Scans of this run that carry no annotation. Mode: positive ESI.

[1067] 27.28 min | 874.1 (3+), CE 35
    513.3/79
    514.4/15
    759.7/10
    803.1/5
    807.3/6
    811.1/9
    814.6/8
    815.7/5
    838.1/10
    841.8/5
    844.0/6
    844.7/6
    854.9/6
    855.9/20
    856.7/25
    857.7/6
    904.4/5
    1046.0/23
    1046.9/8
    1054.4/46
    1055.2/100
    1056.1/8
    1105.3/9
    1128.8/9
    1165.5/5
    1166.8/5
    1236.6/5
    1364.5/5

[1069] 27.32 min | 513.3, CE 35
    155.1/9
    175.1/26
    186.1/5
    255.2/8
    268.1/30
    311.2/34
    326.2/6
    338.5/10
    339.2/35
    356.2/13
    357.2/5
    359.3/5
    381.3/7
    399.0/7
    416.3/8
    451.2/9
    453.2/33
    461.4/4
    467.3/4
    468.5/4
    477.1/4
    478.2/7
    479.3/23
    494.2/4
    495.3/88
    496.3/100

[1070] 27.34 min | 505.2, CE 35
    199.2/6
    227.1/40
    275.1/4
    293.0/8
    342.1/26
    362.2/4
    390.1/18
    390.9/8
    408.2/6
    410.8/14
    411.8/4
    417.0/6
    433.2/14
    442.1/5
    459.0/15
    460.9/11
    462.1/7
    468.9/18
    473.0/6
    474.0/6
    477.2/36
    484.9/11
    486.3/16
    487.1/100
    488.2/11
    495.3/7
    496.3/5

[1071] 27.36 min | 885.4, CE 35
    513.3/100
    866.6/9
    867.4/7

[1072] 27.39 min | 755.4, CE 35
    379.2/9
    399.3/26
    512.1/10
    530.4/6
    609.2/5
    610.3/8
    618.8/4
    627.3/100
    640.7/13
    661.0/6
    709.0/7
    719.0/8
    736.0/6
    736.8/33
    737.7/29
    738.5/33

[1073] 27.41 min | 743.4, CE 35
    255.0/14
    272.3/7
    320.2/11
    337.1/15
    436.1/11
    454.0/11
    454.7/6
    571.6/6
    607.0/10
    628.7/39
    629.7/15
    648.6/7
    649.8/6
    680.6/6
    681.7/8
    682.8/7
    696.6/12
    697.7/6
    699.4/46
    705.1/8
    707.0/29
    708.0/11
    711.2/7
    713.4/16
    722.9/7
    724.8/67
    725.5/100
    726.5/14

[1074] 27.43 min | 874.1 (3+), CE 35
    513.4/63
    514.4/23
    589.1/6
    724.2/13
    746.7/6
    759.9/17
    801.2/7
    803.1/7
    805.0/8
    812.1/7
    814.4/14
    827.6/6
    830.3/7
    837.9/20
    843.2/17
    844.3/11
    855.6/35
    856.5/24
    857.4/7
    904.5/8
    1046.3/21
    1053.4/9
    1054.3/11
    1054.9/100
    1055.6/29
    1105.4/10
    1128.6/8
    1364.9/7

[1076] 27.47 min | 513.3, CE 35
    155.0/11
    175.0/35
    186.1/5
    246.1/4
    255.2/7
    268.1/38
    311.3/40
    326.1/8
    338.4/9
    339.3/42
    356.2/13
    366.2/5
    381.3/7
    399.2/7
    416.3/10
    419.0/6
    435.5/5
    451.2/7
    452.7/6
    453.3/32
    461.3/5
    467.2/6
    477.0/7
    478.2/9
    479.3/27
    494.7/28
    495.6/82
    496.4/100

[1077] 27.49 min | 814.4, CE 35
    513.3/100
    796.1/8

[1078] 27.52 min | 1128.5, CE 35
    513.4/100
    999.5/4
    1109.8/6
    1110.6/69

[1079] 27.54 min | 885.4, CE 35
    513.4/100
    770.9/7
    848.5/4
    866.8/12
    867.5/8

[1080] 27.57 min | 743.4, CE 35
    255.1/11
    272.2/5
    320.1/5
    436.2/9
    606.8/8
    628.2/7
    628.9/16
    629.8/6
    646.8/5
    648.8/6
    649.8/5
    664.7/5
    683.2/6
    697.3/4
    699.4/22
    704.9/9
    707.0/18
    722.9/13
    725.2/100
    726.4/14

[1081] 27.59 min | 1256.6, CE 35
    495.4/6
    496.4/7
    513.3/100
    744.3/5
    999.5/7
    1163.9/5
    1206.1/8
    1219.3/8
    1220.5/6
    1221.6/4
    1223.5/5
    1229.5/6
    1237.9/10
    1238.7/9
    1239.7/8

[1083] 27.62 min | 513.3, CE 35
    155.0/7
    175.1/26
    255.3/6
    268.1/29
    311.1/33
    326.2/5
    339.0/36
    356.3/16
    357.3/4
    381.3/5
    399.0/7
    416.4/5
    419.0/6
    451.4/8
    453.3/29
    467.2/5
    469.1/4
    477.1/6
    478.4/9
    479.4/19
    492.9/7
    495.1/89
    496.2/100

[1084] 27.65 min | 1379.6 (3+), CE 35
    1142.3/9
    1186.4/11
    1240.4/30
    1260.1/6
    1294.3/20
    1352.9/100
    1772.7/4

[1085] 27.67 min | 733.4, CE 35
    226.2/11
    244.1/43
    245.1/21
    262.2/41
    318.2/8
    357.3/12
    359.2/18
    360.1/10
    377.2/100
    461.6/7
    472.4/8
    490.2/23
    596.9/12
    618.9/29
    636.3/8
    658.6/8
    673.7/11
    687.3/13
    688.7/15
    695.0/8
    696.6/15
    697.2/16
    698.2/13
    713.0/18
    713.9/9
    714.9/81
    715.8/61
    716.5/36

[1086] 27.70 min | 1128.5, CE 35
    513.3/100
    999.5/7
    1110.5/86
    1111.7/5

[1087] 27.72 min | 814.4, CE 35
    513.3/100
    699.9/5
    795.7/12
    796.7/9

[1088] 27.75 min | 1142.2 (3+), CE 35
    513.4/61
    628.6/7
    805.3/8
    1044.1/23
    1049.5/68
    1050.2/75
    1088.7/10
    1098.2/7
    1104.9/15
    1124.6/24
    1125.7/11
    1204.9/10
    1302.5/13
    1308.9/8
    1310.9/89
    1311.8/39
    1317.5/30
    1318.3/27
    1346.6/23
    1357.7/7
    1390.2/16
    1390.9/16
    1416.7/7
    1425.8/9
    1457.0/100
    1457.8/34
    1458.4/7
    1462.2/7

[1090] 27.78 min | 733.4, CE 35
    226.1/10
    244.2/66
    245.2/26
    262.1/58
    342.1/10
    357.2/23
    359.3/25
    377.1/100
    462.3/21
    472.4/10
    490.2/25
    618.9/42
    619.7/19
    635.0/9
    638.9/11
    658.2/18
    686.9/9
    688.3/38
    689.1/21
    695.0/15
    697.0/32
    698.3/20
    702.1/22
    703.4/23
    713.0/16
    714.6/80
    715.6/81
    716.4/95

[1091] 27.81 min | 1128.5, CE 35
    513.3/100
    1110.5/72

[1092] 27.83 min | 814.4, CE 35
    513.4/100
    699.9/7
    778.1/4
    795.9/10
    796.9/4

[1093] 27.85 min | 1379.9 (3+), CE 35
    1142.6/13
    1186.1/7
    1186.8/13
    1240.5/36
    1260.5/7
    1294.5/30
    1352.5/4
    1353.2/100
    1773.5/4

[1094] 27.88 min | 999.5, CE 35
    513.4/100
    884.7/4
    962.9/4
    980.4/6
    981.3/13
    982.6/30

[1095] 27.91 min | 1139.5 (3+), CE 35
    513.3/100
    514.4/10
    1002.6/10
    1045.0/12
    1046.3/51
    1047.0/42
    1084.9/11
    1092.6/10
    1095.6/16
    1100.5/24
    1103.3/18
    1112.0/25
    1112.8/13
    1120.1/15
    1121.4/42
    1122.8/19
    1287.1/12
    1288.1/10
    1304.3/11
    1306.2/34
    1306.9/25
    1342.2/15
    1385.0/22
    1412.4/12
    1420.6/13
    1451.2/12
    1451.8/32
    1452.7/32

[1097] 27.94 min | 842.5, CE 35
    255.2/12
    272.4/15
    368.4/7
    385.4/8
    436.2/40
    454.4/20
    472.4/11
    508.4/8
    513.5/48
    535.2/23
    553.4/27
    571.5/11
    631.0/8
    727.8/23
    728.8/10
    778.2/18
    780.4/12
    782.8/13
    795.6/7
    796.7/8
    798.4/73
    806.0/14
    806.6/8
    812.5/27
    821.3/11
    823.8/71
    824.6/100
    825.5/27

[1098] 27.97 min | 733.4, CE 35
    244.2/32
    245.1/21
    262.2/35
    357.3/10
    359.1/13
    377.2/71
    462.1/12
    472.2/7
    490.2/17
    597.0/8
    619.0/32
    639.1/8
    639.8/9
    644.5/9
    658.4/8
    673.5/13
    687.7/8
    688.6/21
    689.6/13
    695.1/10
    696.8/30
    697.7/13
    700.9/7
    702.6/15
    713.0/17
    714.4/33
    715.2/100
    716.3/73

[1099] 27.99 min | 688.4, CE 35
    383.2/14
    401.1/39
    438.3/4
    456.0/4
    470.3/14
    477.2/4
    488.3/14
    504.2/4
    521.1/24
    539.4/22
    553.0/6
    557.3/12
    573.8/21
    589.1/4
    593.9/4
    594.7/5
    628.9/5
    634.4/7
    642.1/7
    644.1/12
    649.8/4
    652.1/41
    657.3/6
    659.7/5
    668.1/7
    669.0/5
    670.1/100
    671.1/21

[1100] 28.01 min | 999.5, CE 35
    513.4/100
    884.8/5
    963.0/7
    980.9/11
    981.7/11
    982.6/32

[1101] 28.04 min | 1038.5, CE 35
    473.4/10
    602.4/11
    715.4/37
    763.3/10
    781.1/10
    798.4/26
    799.3/8
    816.5/57
    855.5/17
    873.3/22
    888.4/10
    902.0/8
    923.8/26
    924.5/12
    947.0/8
    968.5/10
    984.3/8
    987.9/9
    992.2/12
    993.8/10
    994.6/9
    1001.8/16
    1002.6/13
    1003.6/11
    1010.9/9
    1019.9/46
    1020.6/68
    1021.5/100

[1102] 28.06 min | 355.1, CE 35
    267.1/100
    285.0/9
    310.9/6
    336.1/8
    337.0/41
    338.1/6
    339.1/4

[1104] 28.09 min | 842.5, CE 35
    255.1/13
    272.2/12
    282.2/7
    353.2/9
    422.2/9
    436.2/40
    438.3/7
    454.1/18
    472.5/20
    513.3/38
    535.3/23
    553.3/24
    571.4/14
    631.2/11
    672.5/11
    727.9/18
    728.8/10
    780.4/10
    797.5/11
    798.5/72
    806.0/40
    807.4/11
    812.2/13
    812.9/9
    821.9/11
    823.9/100
    824.8/95
    825.6/22

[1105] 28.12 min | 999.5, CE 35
    513.4/100
    885.0/7
    980.8/7
    981.6/9
    982.6/26

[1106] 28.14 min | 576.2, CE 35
    199.2/8
    227.2/18
    298.2/32
    395.2/7
    401.2/6
    413.0/14
    442.3/7
    461.2/23
    462.1/14
    479.0/6
    481.9/6
    482.9/11
    487.2/10
    504.2/8
    513.0/8
    517.1/11
    530.2/15
    531.2/11
    532.2/11
    533.1/10
    539.8/22
    540.9/7
    548.3/7
    556.0/15
    557.4/47
    558.1/100
    559.0/36
    566.8/8

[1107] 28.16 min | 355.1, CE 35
    260.9/4
    267.0/100
    284.9/16
    311.2/5
    327.0/4
    336.3/9
    337.0/42
    338.1/6
    339.1/4
    354.8/5

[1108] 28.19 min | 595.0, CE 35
    266.0/17
    352.0/9
    418.1/27
    459.2/7
    475.2/11
    480.3/6
    481.1/22
    488.0/9
    498.6/6
    500.8/18
    508.9/5
    513.2/5
    549.1/8
    550.0/7
    551.0/9
    556.8/7
    558.6/10
    559.2/19
    563.2/5
    566.9/5
    575.0/17
    576.2/33
    577.0/100
    578.1/24
    579.2/5
    584.5/6
    586.2/9
    594.7/13

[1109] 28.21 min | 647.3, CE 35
    227.1/7
    298.1/9
    369.1/14
    420.7/5
    421.4/5
    438.2/5
    484.1/22
    504.3/5
    511.0/8
    514.2/5
    532.1/13
    532.9/21
    552.8/11
    553.8/5
    574.0/6
    575.0/6
    586.3/7
    600.8/11
    602.1/13
    603.2/11
    610.9/33
    611.7/5
    619.2/7
    627.0/11
    628.3/37
    629.1/100
    630.0/23
    637.8/7

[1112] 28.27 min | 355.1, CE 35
    267.0/100
    284.9/14
    311.1/6
    326.9/5
    336.3/10
    337.0/40
    338.0/7
    339.1/4
    355.0/4

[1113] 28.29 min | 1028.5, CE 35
    423.2/23
    441.4/20
    507.3/22
    571.3/19
    586.3/20
    606.2/26
    607.2/21
    635.3/28
    700.4/17
    724.4/34
    733.6/22
    734.5/59
    748.4/24
    751.3/55
    752.4/57
    765.3/32
    819.4/21
    837.4/24
    847.2/81
    858.7/44
    864.4/61
    865.3/44
    882.5/27
    966.5/19
    992.6/19
    1010.0/63
    1010.7/100
    1011.7/59

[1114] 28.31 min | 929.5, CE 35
    423.3/34
    441.2/21
    462.1/15
    507.2/18
    575.4/16
    586.4/18
    607.4/19
    625.4/39
    634.5/19
    635.3/70
    652.4/48
    653.4/27
    670.5/14
    721.3/14
    738.4/17
    748.4/53
    755.5/16
    765.3/60
    766.3/54
    783.3/33
    801.1/15
    814.9/31
    884.5/44
    885.6/35
    893.7/14
    910.4/22
    911.4/100
    912.7/30

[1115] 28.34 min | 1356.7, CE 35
    440.8/17
    635.2/13
    735.9/16
    850.3/14
    858.4/56
    864.4/13
    911.6/16
    912.8/16
    929.4/55
    934.5/19
    1028.6/26
    1034.7/13
    1062.4/31
    1079.4/55
    1080.6/12
    1097.4/18
    1127.6/34
    1175.5/19
    1192.5/18
    1210.5/27
    1294.5/13
    1312.7/45
    1320.0/14
    1321.2/21
    1324.1/14
    1337.8/28
    1338.7/100
    1339.7/67

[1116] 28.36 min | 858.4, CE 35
    408.3/20
    423.3/16
    526.3/15
    554.2/21
    564.3/37
    581.2/16
    582.2/21
    599.4/25
    647.2/29
    649.4/16
    667.1/18
    676.8/15
    677.5/22
    683.9/15
    694.3/37
    695.4/14
    712.6/17
    743.8/55
    788.1/100
    789.1/17
    814.4/18
    821.8/38
    822.5/15
    823.4/19
    837.8/17
    839.5/94
    840.5/84
    841.4/26

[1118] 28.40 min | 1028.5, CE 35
    507.1/13
    513.3/22
    514.3/13
    653.3/19
    706.3/19
    716.4/13
    724.5/15
    734.4/40
    748.4/15
    751.4/44
    752.4/27
    765.5/14
    766.3/18
    769.4/16
    783.4/19
    803.3/17
    847.5/33
    858.8/15
    864.5/41
    865.4/43
    882.3/28
    914.1/25
    992.0/13
    992.8/23
    993.7/13
    1009.7/43
    1010.7/100
    1011.6/36

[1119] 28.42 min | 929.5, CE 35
    423.3/30
    507.1/29
    586.4/25
    607.2/24
    608.3/28
    625.2/69
    634.8/32
    635.4/82
    652.4/57
    653.3/44
    720.3/31
    738.4/29
    747.3/34
    748.4/92
    765.4/98
    766.5/62
    783.3/47
    792.8/30
    814.8/74
    883.4/26
    884.8/71
    885.6/44
    892.8/56
    894.2/21
    907.7/24
    910.6/78
    911.4/100
    912.4/77

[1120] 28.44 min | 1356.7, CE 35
    700.5/14
    753.8/19
    823.3/10
    858.5/26
    864.8/9
    921.3/15
    929.6/13
    1028.7/16
    1035.5/9
    1062.5/13
    1079.5/14
    1080.3/10
    1093.6/11
    1097.6/17
    1127.6/14
    1148.4/9
    1175.0/11
    1175.7/14
    1192.8/9
    1193.5/9
    1201.0/12
    1242.3/10
    1294.7/12
    1295.6/9
    1312.5/22
    1321.8/16
    1338.7/100
    1339.7/37

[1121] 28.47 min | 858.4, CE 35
    513.4/13
    554.5/9
    564.0/17
    581.4/12
    582.3/14
    647.2/28
    677.2/22
    694.5/25
    695.5/13
    722.0/14
    743.7/31
    744.7/19
    763.5/10
    768.0/11
    779.3/18
    788.2/100
    794.4/16
    797.9/13
    811.7/19
    814.5/16
    819.9/13
    821.7/45
    823.0/19
    828.0/9
    837.8/14
    839.7/91
    840.5/52
    841.1/25

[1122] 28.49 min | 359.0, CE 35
    175.1/5
    187.2/4
    264.8/5
    270.0/6
    315.1/5
    323.1/7
    324.0/5
    330.0/5
    331.1/7
    340.3/22
    341.0/100
    342.1/11
    358.7/11

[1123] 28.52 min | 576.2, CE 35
    227.1/8
    298.1/12
    395.1/4
    412.6/4
    413.3/12
    433.2/5
    441.0/5
    442.1/5
    459.3/5
    461.7/16
    478.0/4
    482.0/7
    482.9/7
    504.0/9
    513.3/5
    517.1/6
    530.0/17
    531.3/14
    532.2/8
    533.2/6
    538.1/8
    539.8/15
    541.0/8
    548.2/11
    555.9/9
    557.2/16
    558.0/100
    559.0/17

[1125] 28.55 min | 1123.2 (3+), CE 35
    513.3/60
    514.3/16
    787.3/8
    805.4/13
    806.5/5
    955.8/5
    1024.8/12
    1030.5/37
    1031.1/82
    1076.4/9
    1105.2/8
    1274.1/9
    1280.6/6
    1282.1/54
    1282.8/100
    1289.0/20
    1289.8/25
    1318.0/15
    1361.2/12
    1361.9/21
    1396.9/16
    1397.8/8
    1419.6/9
    1420.5/6
    1428.1/31
    1428.8/63
    1429.8/5
    1432.6/7

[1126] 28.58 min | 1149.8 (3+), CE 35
    1123.5/100

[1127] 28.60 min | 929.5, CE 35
    423.3/20
    441.0/19
    479.1/16
    608.4/14
    635.3/47
    652.3/34
    653.3/41
    748.4/25
    765.5/52
    766.5/35
    783.5/20
    793.7/22
    814.9/63
    867.2/14
    876.5/18
    882.7/17
    883.6/14
    884.4/19
    885.5/17
    892.8/40
    893.7/20
    898.3/15
    908.7/33
    909.9/15
    910.6/29
    911.3/100
    911.9/29
    912.5/41

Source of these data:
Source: Homo sapiens
MS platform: Thermo LTQ XL
Preparation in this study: Sweat pooled, frozen, lyophilized; SDS-PAGE in 2 gels (175 ug peptides or 2 ug protein), slices excised, in-gel digested, reversed-phase nanoLC-MS/MS (Easy-Spray PepMap) on LTQ XL.
Method: gel loaded with 175ug_Peptide
Material: sweat
Treatment: exercise on treadmill
Fraction: gel slice 8
This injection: chromatography: Reversed phase; Easy-Spray PepMap 50µm x 150µm, 100Å, 2µm
Project: The in-gel proteomic characterization of exercise-induced sweat - (part III)
